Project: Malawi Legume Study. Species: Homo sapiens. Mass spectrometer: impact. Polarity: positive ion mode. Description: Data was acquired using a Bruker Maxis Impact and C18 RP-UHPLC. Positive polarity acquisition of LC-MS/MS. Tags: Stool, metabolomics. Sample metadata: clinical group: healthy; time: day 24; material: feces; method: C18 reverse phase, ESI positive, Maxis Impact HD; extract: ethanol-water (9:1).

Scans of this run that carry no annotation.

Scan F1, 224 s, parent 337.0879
124.0744 36
174.0284 22
182.0845 20
221.1509 21
235.0564 20
237.1752 19
251.0773 25
275.1763 33
322.2394 23
324.1421 100
327.0946 25
327.1580 25
332.2273 20
335.1813 22

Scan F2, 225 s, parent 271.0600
130.0384 7
139.1013 8
159.0607 8
162.9847 7
167.0510 7
170.1269 9
173.1271 8
205.0580 7
210.0154 10
215.0801 9
240.1184 8
260.1102 8
269.1292 7
271.0612 100

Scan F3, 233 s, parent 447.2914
84.0480 5
87.0557 6
109.0993 6
142.0649 5
247.1876 6
289.0907 6
291.1401 5
326.1266 6
375.2607 6
390.8842 6
396.0236 8
405.2776 6
431.2823 5
447.2915 100

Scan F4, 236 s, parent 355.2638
81.0698 8
95.0848 15
119.0863 10
149.0966 10
173.1227 8
178.1826 7
215.1902 8
227.1754 10
239.1846 9
241.1981 12
271.1207 9
289.1649 11
303.1761 9
355.2596 100

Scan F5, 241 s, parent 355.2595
95.0844 12
145.0997 21
147.1164 11
149.1304 12
159.1175 20
177.1268 12
180.1618 9
185.1368 14
199.1493 14
227.1804 11
247.1716 10
288.1472 9
294.2468 11
355.2586 100

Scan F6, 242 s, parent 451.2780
117.9979 8
118.0606 9
119.0849 8
124.0523 9
131.0846 12
141.0650 25
185.1316 14
327.1830 11
367.0919 9
406.6600 9
407.0688 10
448.2929 9
449.3372 10
451.2797 100

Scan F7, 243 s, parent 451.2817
89.0595 7
123.0571 13
141.0669 22
173.0962 6
233.0882 7
255.2107 6
355.2506 9
356.2678 8
373.2719 8
423.2066 8
433.2654 7
435.2882 10
449.2678 8
451.2810 100

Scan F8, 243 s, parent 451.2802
93.0680 9
113.0846 6
123.0570 11
128.9501 6
141.0650 17
142.0698 11
159.0075 6
231.0928 7
234.0369 7
334.2411 7
383.6617 8
433.2778 6
449.2616 10
451.2793 100

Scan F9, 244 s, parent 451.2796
95.0878 6
123.0562 11
141.0611 8
161.1342 8
173.1033 9
213.0878 6
221.1501 6
227.1818 8
291.0656 8
292.2367 7
341.2223 8
355.2725 6
433.2730 17
451.2817 100

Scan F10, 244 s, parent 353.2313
149.1324 7
170.0949 7
204.0166 8
209.0641 10
213.1595 7
223.9694 9
278.0779 7
289.7008 8
303.1858 11
332.1571 9
344.7269 7
349.1101 7
351.2480 9
353.2313 100

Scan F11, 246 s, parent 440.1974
101.0746 9
146.0394 13
177.0308 9
177.0563 100
178.0610 37
219.0168 9
235.0859 9
256.9641 11
265.0886 10
276.9143 10
293.0840 9
307.0947 16
339.1569 10
400.4299 10

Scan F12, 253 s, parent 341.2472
147.1200 11
159.1210 14
163.0770 18
180.1022 13
196.2267 13
199.1544 17
218.0582 11
231.1352 11
236.1475 11
237.1115 11
319.1603 12
339.0485 14
339.2414 12
341.2440 100

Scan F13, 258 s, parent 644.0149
84.0549 6
133.0225 6
177.0482 7
220.1099 6
322.0629 5
331.0010 6
334.1385 11
378.0201 6
494.0008 6
565.3879 5
574.0193 6
591.0113 6
605.1876 5
644.0139 100

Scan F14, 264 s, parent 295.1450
107.0837 9
124.0733 9
128.0667 10
136.0730 11
207.9845 9
220.1045 12
220.2081 8
221.1063 16
233.0191 10
235.1209 23
277.1366 8
280.1133 9
288.6863 13
295.1422 100

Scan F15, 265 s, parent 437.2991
123.0545 19
124.0597 7
141.0652 30
157.1229 6
166.0880 7
206.1736 7
218.0022 9
263.0864 7
351.0068 7
419.2854 8
420.3070 9
422.3182 11
435.2827 12
437.3042 100

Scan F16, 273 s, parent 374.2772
119.0857 4
145.1021 8
147.1166 4
185.1348 6
213.1650 6
227.1426 4
239.1779 9
245.1536 9
254.2049 5
337.2512 6
355.2636 100
356.2680 31
357.2721 5
374.2777 9

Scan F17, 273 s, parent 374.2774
159.1165 6
185.1310 9
187.1526 6
199.1489 7
213.1663 11
239.1787 18
240.1832 7
245.1548 10
254.2068 7
261.1851 5
337.2585 9
355.2630 100
356.2649 46
374.2769 13

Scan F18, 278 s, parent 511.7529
85.0281 10
121.0999 6
159.0029 5
162.1336 5
219.0154 6
335.0245 6
425.0911 7
481.0801 6
491.2443 9
500.2455 100
500.7463 44
501.2465 16
501.7509 7
509.3502 5

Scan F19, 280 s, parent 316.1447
124.0770 12
138.0894 7
149.0585 7
166.0868 8
178.0523 6
180.1021 100
181.1044 7
196.0649 8
222.0429 11
240.0553 34
242.0696 8
258.0672 15
303.1691 33
304.1756 13

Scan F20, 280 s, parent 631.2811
180.1023 26
240.0554 18
254.0675 10
303.1689 14
329.1214 11
347.1308 59
348.1287 8
359.1268 8
365.1063 8
365.1389 59
383.1318 11
506.2026 11
508.2115 13
631.2817 100

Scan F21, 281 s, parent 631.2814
180.1031 14
222.0427 8
240.0563 10
303.1694 13
329.1176 10
347.1295 46
348.1312 9
365.1397 38
366.1445 6
400.1304 12
401.1363 9
506.1956 7
508.2104 11
631.2827 100

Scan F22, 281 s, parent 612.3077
180.1011 36
190.0830 12
202.0853 61
303.1732 38
304.1721 8
313.1523 100
314.1584 16
325.1526 53
344.1716 7
347.1285 8
365.1406 17
468.2505 7
490.2339 15
508.2130 8

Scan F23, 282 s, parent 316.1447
105.0316 5
124.0742 8
149.0584 13
166.0876 8
180.1024 100
181.1053 22
196.0659 9
204.0330 8
222.0434 21
240.0546 21
241.0539 5
258.0664 15
303.1696 41
316.1443 13

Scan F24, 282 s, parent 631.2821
124.0786 8
180.0987 12
204.0382 8
240.0529 11
303.1699 20
329.1178 14
347.1288 61
348.1296 13
359.1330 10
365.1400 55
401.1484 12
506.1977 11
508.2178 15
631.2809 100

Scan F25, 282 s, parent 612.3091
146.0569 9
180.1023 38
190.0856 8
202.0858 47
281.1611 7
303.1708 41
304.1721 8
313.1526 100
314.1596 11
325.1519 37
326.1535 7
365.1355 13
468.2473 7
490.2329 13

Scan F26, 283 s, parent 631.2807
180.1000 33
181.1083 15
222.0443 17
240.0564 15
254.0692 19
329.1136 23
347.1309 67
365.1378 73
400.1314 30
401.1319 29
402.1396 17
506.1887 17
508.2125 31
631.2864 100

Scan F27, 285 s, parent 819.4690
158.0666 51
184.0748 48
203.1341 59
213.1297 51
217.0315 48
281.0613 82
361.0751 100
379.0904 49
426.2733 48
488.6751 51
501.5677 49
545.1616 54
584.7545 51
754.1976 61

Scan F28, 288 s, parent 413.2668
124.1174 9
149.1276 8
189.0158 8
264.9653 8
271.2219 12
274.2480 8
282.9184 8
327.0899 10
331.2163 13
351.0706 9
356.2016 8
397.1931 8
411.2590 17
413.2632 100

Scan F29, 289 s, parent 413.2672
156.0013 9
170.0900 7
183.0298 7
190.7852 9
236.1693 7
246.9276 9
256.9904 7
300.9109 8
351.1819 7
377.2386 8
395.0126 7
395.3932 7
410.7664 8
413.2722 100

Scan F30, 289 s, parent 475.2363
119.0882 9
181.7898 11
192.8780 10
345.0598 8
403.7007 8
411.2139 17
413.2738 10
429.2337 19
434.7133 10
447.2016 12
447.2394 100
448.2481 19
465.2435 9
473.3337 11

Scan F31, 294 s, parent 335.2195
166.0556 17
180.1030 34
224.0622 16
233.1627 15
243.2165 18
260.9678 18
294.0569 18
302.9501 29
303.1710 16
305.0121 16
316.1194 16
319.9963 16
333.2046 72
335.2222 100

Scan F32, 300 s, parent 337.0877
138.0877 49
153.0266 45
180.9315 40
196.0604 60
211.0004 42
237.0706 42
242.9020 42
271.1336 53
290.0179 55
303.0135 47
305.1704 57
306.9579 40
315.0895 42
335.2182 100

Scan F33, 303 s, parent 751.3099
131.0232 4
268.9236 4
291.2913 3
344.2314 3
353.8536 3
390.7152 3
393.8010 4
437.0280 4
437.1359 10
437.1938 100
438.1949 12
439.2029 7
624.3028 3
705.3572 3

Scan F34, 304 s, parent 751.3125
258.9557 9
274.9482 11
337.1108 8
388.1727 12
420.1891 8
437.1489 19
437.1985 100
438.1979 46
522.0455 8
593.6339 8
606.3043 8
660.9785 8
666.2858 8
690.8908 8

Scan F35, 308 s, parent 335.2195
118.0857 7
151.0766 8
160.9622 6
165.9834 5
180.1109 6
183.0328 5
210.1861 6
245.1477 7
295.0511 8
316.1471 7
332.0261 5
333.0522 6
333.2119 8
335.2241 100

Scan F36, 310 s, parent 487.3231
85.0297 10
99.0779 8
162.1140 23
227.1942 10
257.0836 9
283.1970 10
283.7685 8
408.4702 9
416.1010 9
424.9727 9
439.9731 11
442.1876 9
485.2442 16
487.3240 100

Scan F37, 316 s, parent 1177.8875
339.2685 5
357.2795 100
358.2830 26
359.2868 3
375.2893 14
376.2932 3
785.5939 44
786.5974 23
787.5997 6

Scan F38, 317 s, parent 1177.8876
215.1812 2
339.2689 6
357.2797 100
358.2831 26
359.2860 4
375.2901 13
376.2943 3
785.5939 39
786.5952 20
787.5991 6

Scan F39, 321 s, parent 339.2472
83.0855 8
149.0059 6
151.1121 7
231.0551 6
247.1230 6
265.1316 6
265.2579 6
276.0193 7
278.9811 7
301.1822 7
337.0578 13
337.1036 100
337.2184 10
339.2480 85

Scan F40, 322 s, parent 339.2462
131.0818 6
185.1061 7
187.0465 6
202.0797 7
215.1771 7
225.9420 7
265.1408 10
292.9159 6
301.0598 6
332.9313 7
337.0082 6
337.0524 6
337.1064 100
339.2502 87

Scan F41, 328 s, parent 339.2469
97.0984 13
107.0858 6
189.1026 7
192.8800 6
277.2460 10
292.1209 8
294.1130 7
299.1136 8
302.9246 7
320.1281 9
320.2437 7
321.1791 8
326.9291 9
337.1064 100

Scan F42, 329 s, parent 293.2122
85.0317 10
108.0897 6
131.0569 6
151.0934 7
157.0269 9
161.0148 8
177.1316 7
187.1132 7
213.1258 8
216.9585 8
242.9411 6
271.1674 8
275.1968 9
293.2120 100

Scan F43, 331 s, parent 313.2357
85.0644 6
111.0858 8
135.0710 6
149.0606 26
179.9917 7
188.1152 8
247.2012 7
286.0927 8
293.2060 19
294.2070 14
295.2092 9
311.2509 10
311.6860 7
313.2345 100

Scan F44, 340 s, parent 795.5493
142.9403 3
184.0740 3
323.2873 3
329.2038 3
382.3075 4
391.4089 4
394.7374 3
523.2507 4
670.0017 3
683.3861 3
754.0102 5
758.3617 3
793.4728 3
795.5419 100

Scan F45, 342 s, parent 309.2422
79.0584 7
81.0693 15
95.0877 10
97.1032 6
110.1051 7
135.1133 10
137.1309 5
181.0102 6
241.0396 6
246.1371 6
275.1476 8
306.7334 5
307.1956 7
309.2403 100

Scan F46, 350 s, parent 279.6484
96.0905 50
104.1086 72
112.9961 45
132.0833 35
136.9277 40
149.0146 100
150.0348 34
156.0361 38
162.9453 40
184.0710 55
228.9801 47
240.1029 68
271.1464 43
273.1301 36

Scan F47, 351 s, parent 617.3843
243.9388 11
245.9390 13
246.9211 12
247.9331 12
277.0990 14
289.9427 18
331.9499 13
393.9711 13
413.9759 14
455.9880 11
525.3342 13
540.0093 25
558.0137 21
617.3890 100

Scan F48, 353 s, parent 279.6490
81.0692 36
86.0987 53
95.0844 100
104.1056 100
112.9916 30
131.0010 45
147.1187 31
167.0238 28
167.0487 83
169.0367 36
172.9524 81
184.0740 96
216.9766 47
250.1157 36

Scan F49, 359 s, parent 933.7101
261.1019 8
319.1942 8
337.2064 50
338.2085 9
339.1893 8
343.2255 8
355.2168 100
356.2217 16
369.1948 9
373.2251 15
631.4281 11
632.4303 8
635.4581 86
636.4611 34

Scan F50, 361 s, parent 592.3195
180.1019 24
181.1064 6
214.1494 4
243.1535 4
273.1650 7
274.1608 7
299.1330 6
301.1553 100
302.1537 6
303.1703 28
304.1697 9
343.1645 14
466.2310 14
592.3107 8

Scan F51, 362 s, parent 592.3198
180.1019 30
181.1051 6
258.7708 3
299.1412 8
301.1557 100
302.1606 15
303.1679 28
304.1758 8
313.2776 3
343.1640 6
344.1620 4
466.2317 10
467.2336 4
592.3244 13

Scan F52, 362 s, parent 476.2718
145.9974 9
195.0022 14
313.2289 9
313.2725 26
337.2735 23
339.2940 25
353.2657 8
357.1402 8
385.3081 11
415.2223 16
433.2345 85
434.2315 11
473.3147 8
476.2763 100

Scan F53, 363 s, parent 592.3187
124.0784 4
180.1019 32
227.1116 4
241.1301 4
273.1592 6
299.1399 6
301.1568 100
302.1562 29
303.1711 38
304.1517 6
343.1653 19
433.2337 3
466.2324 12
592.3233 10

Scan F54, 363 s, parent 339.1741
125.1271 5
131.0177 6
172.9576 5
181.1576 5
217.0821 6
218.0888 5
279.1184 5
284.2228 5
303.2070 5
337.0099 5
337.0607 7
337.1060 100
337.2070 12
339.1727 31

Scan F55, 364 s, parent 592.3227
180.1024 36
181.1056 10
227.1126 4
273.1624 5
283.0222 4
301.1558 100
302.1594 19
303.1691 32
304.1729 8
343.1638 20
344.1732 4
466.2322 15
467.2416 4
592.3277 11

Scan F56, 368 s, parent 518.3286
86.0990 7
104.1085 38
125.0014 9
146.9855 5
184.0759 89
185.0823 6
313.2808 9
415.2130 5
433.2728 6
459.2563 59
460.2610 18
515.3274 17
516.3151 5
518.3304 100

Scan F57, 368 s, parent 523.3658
86.0973 2
104.1090 9
146.0564 2
184.0758 100
185.0804 9
341.3116 3
520.3489 10
521.3481 5
523.3674 13

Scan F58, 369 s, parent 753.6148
135.1169 4
149.1348 8
163.1513 5
177.1664 3
181.1246 3
195.1412 6
205.1996 3
237.1864 3
249.1912 5
323.2798 7
341.2896 11
342.2930 4
359.3007 100
360.3049 25

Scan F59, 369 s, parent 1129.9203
135.1194 5
149.1358 4
195.1393 9
277.2198 8
323.2823 7
341.2880 8
359.2999 100
360.3070 20
361.3056 6
735.6089 5
736.5989 5
753.6190 29
754.6207 20
755.6207 7

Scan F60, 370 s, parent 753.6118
135.1165 7
149.1370 6
151.1494 3
163.1502 10
177.1679 4
181.1278 8
195.1426 9
205.1972 4
235.1710 4
245.2229 4
323.2799 7
341.2876 9
359.2974 100
360.3003 40
